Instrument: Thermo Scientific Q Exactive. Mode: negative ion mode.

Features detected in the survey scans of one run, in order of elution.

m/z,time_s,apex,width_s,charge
92.928,654,4.0e4,18,-
77.969,654,3.7e4,6,-
123.902,656,3.8e5,23,-
112.052,656,2.8e5,15,-
117.115,656,1.9e5,14,-
125.900,656,1.6e5,21,-
176.984,656,9.1e4,70,-
121.014,656,7.0e4,52,-
114.056,656,6.2e4,27,-
222.016,656,5.6e4,28,-
127.897,656,5.2e4,21,-
234.008,656,4.3e4,7,-
174.030,656,3.8e4,13,-
154.947,657,2.9e5,74,-
225.015,657,1.4e5,18,-
134.973,657,5.9e4,48,-
99.045,657,5.3e4,73,-
250.145,657,4.9e4,107,-
221.053,657,4.2e4,15,-
166.957,657,3.9e4,34,-
234.041,657,3.9e4,15,-
137.027,657,3.8e4,57,-
87.045,659,3.3e5,133,-
134.865,659,6.9e4,18,-
94.951,659,6.5e4,8,-
157.098,660,1.1e5,13,-
166.014,660,7.4e4,47,-
122.967,660,5.0e4,34,-
213.015,660,4.8e4,34,-
225.052,660,4.1e4,28,-
116.934,660,3.7e4,11,-
100.986,661,1.2e5,50,-
180.926,661,5.0e4,30,-
116.972,663,7.4e4,41,-
155.083,663,6.1e4,11,-
164.978,663,3.7e4,31,-
172.958,664,4.2e5,31,-
130.135,664,1.3e5,16,-
112.052,666,2.9e5,11,-
131.035,666,2.7e5,13,-
130.040,666,1.5e5,35,-
174.955,666,3.7e4,71,-
76.970,667,3.9e5,13,-
101.981,667,5.6e4,40,-
141.070,668,7.8e4,16,-
228.932,670,1.9e5,26,-
183.005,670,1.0e5,64,-
211.000,670,7.9e4,45,-
286.974,670,6.2e4,31,-
204.913,670,6.0e4,30,-
310.935,670,4.1e4,30,-
244.906,670,3.9e4,24,-
162.960,671,2.7e5,31,-
204.971,671,2.1e5,30,-
246.981,671,9.6e4,44,-
144.975,671,8.3e4,33,-
94.951,671,6.7e4,31,-
182.988,671,6.1e4,33,-
294.904,671,5.9e4,16,-
188.939,674,1.8e5,27,-
143.991,674,6.8e4,35,-
334.896,674,3.7e4,19,-
181.009,676,3.4e5,41,-
270.942,676,9.6e4,27,-
116.112,677,3.7e5,17,-
145.051,677,1.1e5,14,-
136.892,679,1.3e5,17,-
95.010,679,6.0e4,27,-
236.953,680,7.7e4,13,-
195.906,680,7.2e4,17,-
116.112,681,2.6e5,10,-
120.987,681,6.1e4,11,-
114.992,681,4.7e4,58,-
115.007,683,7.8e4,330,-
475.133,684,1.2e5,21,-
115.921,684,4.0e4,21,-
114.016,684,3.9e4,7,-
158.034,686,2.0e5,10,-
103.022,686,1.6e5,6,-
76.039,686,1.6e5,6,-
250.076,686,1.4e5,20,-
140.963,686,8.7e4,48,-
247.947,686,8.4e4,15,-
234.981,686,6.5e4,109,-
283.998,686,6.1e4,13,-
225.027,686,4.1e4,15,-
474.137,686,3.9e4,10,-
145.030,687,3.8e5,10,-
359.125,687,3.5e5,21,1
92.006,687,3.2e5,7,-
207.058,687,2.4e5,39,-
288.054,687,6.7e4,13,-
381.107,687,5.3e4,11,-
517.180,687,4.5e4,7,-
112.052,688,3.1e5,23,-
251.048,688,1.2e5,36,-
141.070,688,8.2e4,20,-
145.003,688,7.8e4,26,-
207.031,688,6.4e4,11,-
545.208,688,4.6e4,17,-
407.136,688,3.8e4,15,-
185.154,690,1.9e5,34,-
148.044,690,1.8e5,18,-
265.148,690,9.4e4,24,-
242.052,690,3.9e4,17,-
349.082,690,3.7e4,17,-
328.984,690,3.7e4,33,-
116.032,691,2.7e5,22,-
223.057,691,1.8e5,29,-
219.010,691,1.4e5,13,-
367.154,691,9.4e4,26,-
365.147,691,9.1e4,24,-
225.054,691,6.6e4,11,-
328.104,691,5.3e4,13,-
303.012,691,5.2e4,25,-
452.159,691,4.8e4,24,-
107.053,691,4.0e4,19,-
110.976,691,3.9e4,18,-
287.090,691,3.7e4,38,-
222.047,693,4.3e5,29,-
145.030,693,4.0e5,29,-
166.996,693,2.5e5,18,1
370.930,693,2.4e5,14,-
378.909,693,2.2e5,6,-
131.035,693,2.0e5,8,-
220.948,693,1.5e5,17,-
311.169,693,1.2e5,35,-
266.076,693,7.2e4,15,-
136.001,693,6.8e4,18,-
116.034,693,6.6e4,7,-
185.118,693,6.1e4,15,-
339.200,693,6.1e4,32,-
219.046,693,6.0e4,25,-
222.943,693,5.5e4,19,-
86.025,693,5.5e4,24,-
101.013,693,4.0e4,18,-
118.000,694,4.1e5,17,-
123.005,694,2.8e5,17,-
116.032,694,1.9e5,11,-
151.040,694,1.2e5,72,-
259.076,694,7.3e4,14,-
350.155,694,6.2e4,17,-
165.041,694,6.0e4,18,-
72.009,694,6.0e4,13,-
89.991,694,5.5e4,19,-
154.001,694,4.7e4,15,-
89.011,694,3.7e4,14,-
76.039,695,4.3e5,11,-
357.109,695,2.1e5,17,1
113.024,695,2.0e5,25,-
125.053,695,1.8e5,24,-
185.104,695,1.7e5,19,-
232.077,695,1.5e5,19,-
86.051,695,1.3e5,22,-
413.116,695,9.4e4,25,-
269.248,695,9.3e4,6,-
147.048,695,6.8e4,22,-
248.198,695,6.4e4,22,-
116.025,695,6.1e4,19,-
85.018,695,5.2e4,25,-
145.087,695,4.8e4,31,-
124.052,695,4.7e4,28,-
74.018,695,4.5e4,17,-
188.056,695,4.4e4,6,-
94.039,697,3.1e5,17,-
453.163,697,2.7e5,24,-
167.134,697,2.3e5,15,-
205.051,697,2.3e5,31,-
105.072,697,2.2e5,17,-
158.034,697,1.9e5,28,-
107.042,697,1.2e5,21,-
372.165,697,1.1e5,17,-
185.051,697,9.2e4,24,-
138.056,697,7.7e4,13,-
343.066,697,6.1e4,26,-
92.027,697,5.7e4,11,-
378.382,697,5.7e4,18,-
297.153,697,5.3e4,31,-
92.046,697,5.3e4,15,-
228.063,697,4.7e4,11,-
71.032,697,4.5e4,14,-
369.153,698,3.6e5,19,-
112.052,698,2.6e5,7,-
243.091,698,2.5e5,19,-
105.003,698,2.4e5,14,-
186.077,698,2.2e5,21,-
104.062,698,2.2e5,22,-
183.993,698,1.8e5,21,-
148.997,698,1.7e5,19,-
228.082,698,1.2e5,21,-
249.069,698,1.1e5,28,-
343.074,698,9.0e4,22,-
326.097,698,8.8e4,21,-
377.913,698,6.5e4,29,-
301.152,698,6.3e4,22,-
316.121,698,6.1e4,10,-
461.149,698,6.1e4,21,-
579.225,698,5.2e4,17,-
92.024,698,4.1e4,15,-
393.142,699,4.0e5,28,-
169.070,699,2.4e5,24,-
370.934,699,2.3e5,10,-
174.037,699,2.1e5,29,-
71.013,699,1.9e5,22,-
158.939,699,1.9e5,28,-
219.010,699,1.6e5,18,-
130.041,699,1.6e5,18,-
563.230,699,1.4e5,29,-
331.114,699,1.2e5,26,-
325.184,699,1.1e5,33,-
165.059,699,9.8e4,14,-
215.033,699,7.8e4,25,-
75.063,699,7.3e4,13,-
308.129,699,6.4e4,11,-
469.136,699,5.4e4,14,-
261.092,699,5.1e4,7,-
377.908,699,4.3e4,26,-
186.080,701,4.3e5,21,-
309.132,701,4.1e5,18,-
229.066,701,3.6e5,17,-
102.046,701,3.3e5,19,-
211.073,701,3.2e5,19,-
153.059,701,3.0e5,21,-
373.125,701,2.7e5,28,1
316.171,701,2.4e5,18,-
88.040,701,2.3e5,19,-
201.071,701,2.0e5,25,-
317.118,701,1.8e5,29,-
433.160,701,1.6e5,14,-
430.177,701,1.6e5,14,-
99.027,701,1.6e5,22,-
76.028,701,1.5e5,21,-
269.059,701,1.2e5,26,-
372.129,701,1.1e5,15,-
567.233,701,1.1e5,28,-
210.076,701,1.0e5,13,-
278.118,701,1.0e5,21,-
376.142,701,8.8e4,29,-
397.156,701,8.5e4,10,-
275.108,701,8.3e4,8,-
143.035,701,8.3e4,29,-
619.244,701,8.0e4,11,-
269.086,701,6.0e4,22,-
156.027,702,3.7e5,33,-
135.048,702,3.7e5,21,-
239.077,702,3.1e5,19,-
110.045,702,2.6e5,17,-
365.140,702,2.6e5,17,-
195.051,702,9.5e4,28,-
230.078,702,9.3e4,10,-
180.060,702,8.6e4,10,-
334.127,702,8.2e4,22,-
392.139,702,8.0e4,34,-
255.090,702,6.7e4,11,-
307.113,702,5.8e4,13,-
138.067,702,5.7e4,14,-
118.082,704,4.3e5,17,-
117.033,704,3.2e5,22,-
377.139,704,3.0e5,29,-
123.092,704,2.9e5,15,-
379.382,704,2.7e5,18,-
167.135,704,2.6e5,15,-
105.072,704,2.5e5,15,-
371.387,704,2.1e5,15,-
120.045,704,1.8e5,24,-
184.153,704,1.7e5,17,-
149.113,704,1.6e5,17,-
90.028,704,1.1e5,24,-
151.059,704,1.1e5,21,-
152.056,704,1.0e5,18,-
136.103,704,7.5e4,14,-
182.066,704,7.1e4,13,-
134.036,704,6.7e4,10,-
89.070,704,6.2e4,14,-
244.215,704,5.9e4,15,-
353.149,704,5.6e4,10,-
128.005,704,5.3e4,57,-
283.053,704,5.3e4,32,-
223.157,704,4.8e4,15,-
144.027,704,4.6e4,33,-
118.082,705,3.6e5,4,-
120.057,705,2.8e5,24,-
161.045,705,1.5e5,24,-
130.134,705,1.2e5,47,-
121.033,705,9.4e4,35,-
156.067,705,8.2e4,32,-
136.024,705,8.1e4,11,-
136.102,705,6.8e4,18,-
378.384,705,5.9e4,15,-
212.068,705,5.4e4,45,-
168.070,705,5.2e4,13,-
223.156,705,5.0e4,25,-
90.046,705,4.7e4,18,-
110.025,705,4.2e4,8,-
378.377,705,3.7e4,21,-
99.007,706,2.2e5,6,-
130.061,706,1.6e5,120,-
95.976,706,7.1e4,15,-
172.142,706,5.4e4,10,-
181.054,706,4.1e4,38,-
232.013,708,4.5e4,24,-
159.103,708,3.9e4,27,-
289.050,709,2.1e5,41,-
114.056,709,8.4e4,13,-
380.146,709,6.7e4,17,-
116.080,709,3.9e4,86,-
101.013,709,3.7e4,13,-
117.075,711,4.3e5,30,1
227.087,711,3.5e5,217,-
262.123,711,1.4e5,10,-
135.971,711,8.4e4,90,-
158.127,711,7.1e4,192,-
331.097,711,6.7e4,7,-
379.063,711,5.0e4,14,-
147.039,711,4.7e4,14,-
322.144,712,6.0e4,11,-
101.061,713,3.5e5,247,-
74.016,713,5.0e4,51,-
244.113,715,3.2e5,24,-
141.070,715,9.3e4,35,-
94.005,715,6.6e4,70,-
283.998,715,5.7e4,17,-
116.972,715,5.6e4,19,-
115.921,715,4.6e4,29,-
367.027,715,4.3e4,22,-
377.130,716,4.6e4,11,-
326.049,718,3.9e4,13,-
152.047,718,3.8e4,50,-
120.987,721,5.3e4,26,-
94.951,721,4.4e4,20,-
202.049,721,3.8e4,63,-
103.040,722,1.5e5,4,-
95.010,722,5.7e4,26,-
261.067,724,4.3e4,29,-
160.025,725,5.2e4,16,-
116.035,725,5.0e4,42,-
176.984,728,7.5e4,64,-
151.061,728,5.3e4,47,-
381.107,728,4.0e4,15,-
162.068,732,6.7e4,16,-
285.121,734,5.7e4,15,-
368.127,734,4.4e4,15,-
96.977,735,1.4e5,79,-
94.951,735,5.9e4,41,-
123.989,737,6.0e4,62,-
116.112,737,5.1e4,18,-
130.135,744,6.6e4,31,-
115.051,746,2.5e5,10,-
198.954,747,4.8e4,49,-
95.010,752,6.0e4,31,-
182.989,753,4.0e4,54,-
140.964,755,8.7e4,28,-
101.981,755,4.6e4,44,-
112.937,756,5.2e4,9,-
328.984,756,4.1e4,56,-
144.975,757,6.6e4,49,-
100.986,759,9.5e4,56,-
95.010,759,5.5e4,48,-
162.960,760,2.7e5,47,-
228.932,760,1.9e5,41,-
188.939,760,1.5e5,47,-
193.035,760,5.1e4,13,-
204.913,760,4.7e4,43,-
310.935,760,4.2e4,44,-
294.904,762,6.1e4,35,-
334.896,762,4.1e4,35,-
268.925,762,4.0e4,34,-
206.950,762,3.7e4,38,-
143.991,765,8.5e4,47,-
181.009,766,3.5e5,53,1
204.971,766,2.3e5,50,-
246.981,766,1.4e5,56,-
270.943,766,1.0e5,44,-
286.974,766,6.8e4,49,-
159.015,766,5.1e4,72,-
173.957,766,4.6e4,66,-
280.957,766,4.1e4,37,-
256.996,766,4.0e4,52,-
154.947,768,2.8e5,69,-
223.020,768,1.2e5,73,-
232.979,769,5.9e4,67,-
245.997,772,1.3e5,14,-
186.021,772,4.3e4,13,-
234.976,774,2.1e5,116,-
246.042,774,9.9e4,14,-
165.042,774,8.7e4,7,-
204.031,774,3.8e4,14,-
272.108,775,2.5e5,11,-
202.033,775,1.8e5,16,-
88.040,775,1.7e5,14,-
305.079,775,1.1e5,13,-
236.971,775,8.1e4,113,-
94.951,775,5.1e4,33,-
249.016,775,5.0e4,13,-
262.028,775,4.5e4,13,-
350.122,775,4.4e4,11,-
159.023,775,3.7e4,44,-
222.036,776,2.0e5,16,-
180.051,776,9.8e4,13,-
282.057,776,6.7e4,17,-
